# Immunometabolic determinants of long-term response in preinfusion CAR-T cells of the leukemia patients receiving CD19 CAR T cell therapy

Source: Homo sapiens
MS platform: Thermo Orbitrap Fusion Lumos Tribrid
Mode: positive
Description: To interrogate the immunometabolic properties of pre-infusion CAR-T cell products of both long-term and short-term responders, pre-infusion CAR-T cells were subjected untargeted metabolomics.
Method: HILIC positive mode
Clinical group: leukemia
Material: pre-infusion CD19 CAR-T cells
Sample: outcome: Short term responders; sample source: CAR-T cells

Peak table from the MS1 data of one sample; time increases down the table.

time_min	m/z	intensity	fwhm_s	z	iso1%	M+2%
0.99	367.2459	2.0e5	2	-	-	-
0.99	79.0416	2.0e5	5	-	-	-
0.99	304.1756	1.6e5	3	-	-	-
0.99	159.1165	1.2e5	6	-	-	-
1.00	241.1084	8.4e5	2	-	-	-
1.00	121.0648	8.3e5	2	-	-	-
1.00	508.3116	5.2e5	2	-	-	-
1.00	280.2636	5.1e5	3	-	-	-
1.00	426.3428	4.4e5	2	-	-	-
1.00	295.2270	3.9e5	4	-	-	-
1.00	279.1228	3.0e5	3	-	-	-
1.00	296.2434	3.0e5	2	-	-	-
1.00	333.2789	2.2e5	2	-	-	-
1.00	150.0913	2.2e5	6	-	-	-
1.00	237.1487	2.0e5	10	-	-	-
1.00	332.1704	1.4e5	4	-	-	-
1.00	365.3193	1.4e5	3	-	-	-
1.01	484.3846	9.8e5	2	-	-	-
1.01	171.1491	9.0e5	4	-	-	-
1.01	389.3051	8.0e5	2	-	-	-
1.01	570.4574	7.0e5	2	-	-	-
1.01	297.1335	6.2e5	4	-	-	-
1.01	207.1589	5.2e5	2	-	-	-
1.01	590.4267	5.0e5	2	-	-	-
1.01	556.4417	4.4e5	2	-	-	-
1.01	169.0858	4.2e5	11	-	-	-
1.01	267.1590	2.6e5	9	-	-	-
1.01	255.1230	2.4e5	3	-	-	-
1.01	101.0596	2.2e5	9	-	-	-
1.01	197.1172	2.0e5	3	-	-	-
1.02	288.2534	9.5e5	5	-	-	-
1.02	708.4895	9.3e5	3	-	-	-
1.02	363.2898	7.0e5	3	-	-	-
1.02	371.2791	6.8e5	5	-	-	-
1.02	422.3477	5.3e5	2	-	-	-
1.02	212.1645	5.3e5	6	-	-	-
1.02	365.3050	2.7e5	2	-	-	-
1.02	99.0440	2.3e5	11	-	-	-
1.02	386.3265	2.1e5	5	-	-	-
1.02	200.1645	2.0e5	7	-	-	-
